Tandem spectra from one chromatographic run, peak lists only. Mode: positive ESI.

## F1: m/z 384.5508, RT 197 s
m/z Int.
133.085 0.424
136.005 0.233
142.090 0.257
155.098 0.238
164.952 0.295
175.091 0.195
199.122 0.381
199.140 0.252
200.121 0.224
204.027 0.229
221.134 1.000
229.055 0.243
232.128 0.205
237.024 0.238
239.145 0.210
243.151 0.566
265.168 0.271
279.118 0.252
287.176 0.252
307.226 0.214
310.036 0.257
347.174 0.243
351.189 0.214
362.236 0.400
367.201 0.195
369.263 0.243
373.209 0.352
373.711 0.281

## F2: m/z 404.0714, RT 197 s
m/z Int.
149.094 0.120
166.096 0.111
170.052 0.106
177.113 0.122
188.099 0.117
189.042 0.100
210.110 0.100
219.130 0.098
221.137 0.104
232.122 0.111
233.117 0.106
254.148 0.104
255.163 0.093
352.708 0.100
359.096 0.104
359.186 0.133
368.006 0.095
373.146 0.095
385.232 0.120
392.748 0.111
393.257 0.098
395.028 0.095
395.223 1.000
395.722 0.643
396.226 0.224
401.252 0.098
401.759 0.131
402.122 0.177

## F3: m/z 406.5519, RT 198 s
m/z Int.
101.045 0.319
161.053 0.319
167.079 0.341
177.116 0.326
187.034 0.319
192.087 0.267
210.081 0.252
210.113 0.363
228.920 0.296
232.131 0.422
237.187 0.252
257.108 0.281
267.893 0.326
286.202 0.319
288.093 0.267
321.119 0.296
323.079 0.274
331.128 0.259
340.027 0.296
341.228 0.319
389.206 0.296
389.363 0.326
395.222 1.000
395.727 0.363
399.728 0.259
403.720 0.281
404.243 0.348
404.739 0.319

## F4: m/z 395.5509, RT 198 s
m/z Int.
130.129 0.455
133.083 0.682
150.068 0.288
162.072 0.326
166.089 0.371
199.124 0.439
210.113 1.000
211.150 0.439
211.236 0.349
232.129 0.318
254.141 0.409
262.160 0.356
265.161 0.333
266.069 0.402
313.102 0.318
318.195 0.477
329.177 0.296
331.113 0.349
335.210 0.349
351.193 0.356
353.205 0.341
363.418 0.356
364.078 0.508
373.092 0.409
384.245 0.409
384.745 0.462
393.148 0.333
393.205 0.341

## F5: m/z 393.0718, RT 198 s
m/z Int.
144.073 0.424
192.068 0.652
203.110 0.533
216.751 0.467
221.081 0.489
221.137 0.652
228.986 0.424
232.134 0.565
243.152 0.511
247.152 0.489
248.928 0.435
259.093 0.467
265.174 0.446
279.175 0.543
295.218 0.467
319.151 0.424
324.106 0.478
331.179 0.533
351.193 0.533
352.051 0.500
360.115 0.467
374.138 0.424
377.145 0.457
384.232 0.457
384.732 0.500
385.239 0.500
391.172 1.000
391.207 0.467

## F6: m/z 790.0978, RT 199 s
m/z Int.
167.066 0.765
231.062 0.627
286.132 0.863
299.073 0.980
308.141 0.823
314.095 0.647
331.092 0.647
387.132 0.647
437.250 0.627
442.189 0.549
499.193 0.647
509.087 0.765
563.093 0.588
587.267 0.823
601.322 0.686
610.357 0.510
631.339 0.647
657.197 0.726
662.134 0.784
667.591 0.784
670.313 0.706
694.143 0.549
703.103 0.608
719.135 0.667
752.762 1.000
757.261 0.863
787.252 0.549
788.213 0.627

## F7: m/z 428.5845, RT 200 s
m/z Int.
155.070 0.172
163.115 0.195
166.088 0.149
170.055 0.172
177.121 0.206
203.073 0.172
217.104 0.168
232.125 0.248
237.046 0.221
252.099 0.199
253.193 0.172
307.142 0.153
339.144 0.156
383.177 0.172
385.123 0.156
387.089 0.176
395.716 0.149
410.354 0.172
411.233 0.183
417.242 1.000
417.745 0.347
418.242 0.141
425.240 0.206
425.757 0.382
426.225 0.153
426.258 0.179
426.739 0.206
426.766 0.187

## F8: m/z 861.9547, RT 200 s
m/z Int.
149.060 0.534
220.050 0.828
224.114 0.690
231.822 0.586
235.056 0.828
299.100 0.586
309.137 0.672
327.006 1.000
335.205 0.638
380.956 0.603
391.214 0.690
483.153 0.655
507.060 0.690
508.912 0.655
519.155 0.552
531.187 0.586
549.156 0.879
554.336 0.534
642.782 0.690
666.163 0.552
670.416 0.586
682.243 0.655
683.829 0.862
741.700 0.914
818.197 0.759
831.296 0.569
856.231 0.724
857.442 0.569

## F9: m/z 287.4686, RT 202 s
m/z Int.
95.053 0.238
95.080 0.243
101.001 0.199
117.905 0.232
143.159 0.204
144.108 0.171
174.964 0.238
181.061 0.265
184.167 1.000
185.175 0.188
190.156 0.188
193.989 0.133
196.136 0.182
196.181 0.215
202.076 0.315
209.119 0.249
223.046 0.182
233.159 0.243
240.094 0.193
243.025 0.177
243.096 0.249
244.174 0.199
251.124 0.210
253.079 0.221
253.152 0.254
267.089 0.315
285.143 0.260
285.281 0.238

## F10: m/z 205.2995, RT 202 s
m/z Int.
81.034 0.099
85.051 0.150
89.083 0.146
98.952 0.157
107.049 0.146
119.068 0.121
141.061 0.205
161.068 0.183
162.135 0.176
164.066 0.183
164.936 0.154
175.046 0.143
177.089 0.216
178.121 1.000
178.147 0.099
179.122 0.128
179.149 0.143
185.207 0.146
185.974 0.198
193.100 0.238
196.138 0.157
201.983 0.099

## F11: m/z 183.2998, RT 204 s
m/z Int.
88.890 0.070
113.960 0.049
114.006 0.048
125.121 0.045
141.958 0.065
144.006 0.041
155.028 0.083
156.137 1.000
156.165 0.075
156.200 0.032
157.140 0.133
158.912 0.041
166.984 0.046
167.908 0.045

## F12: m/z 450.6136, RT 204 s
m/z Int.
133.086 0.235
134.089 0.268
223.076 0.353
233.068 0.248
245.117 0.255
254.141 0.340
267.167 0.294
276.161 0.333
279.118 0.242
289.060 0.307
291.120 0.281
345.090 0.261
355.126 0.340
356.056 0.340
392.951 0.229
395.040 0.209
411.233 0.209
416.234 0.209
433.212 0.242
439.254 0.549
439.752 1.000
440.284 0.379
444.778 0.242
447.769 0.288
448.150 0.209
448.290 0.386
449.106 0.235

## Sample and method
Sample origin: Homo sapiens
MS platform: maXis
Extract: ethanol-water (1:1)
Material: skin swab
Clinical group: healthy
Method: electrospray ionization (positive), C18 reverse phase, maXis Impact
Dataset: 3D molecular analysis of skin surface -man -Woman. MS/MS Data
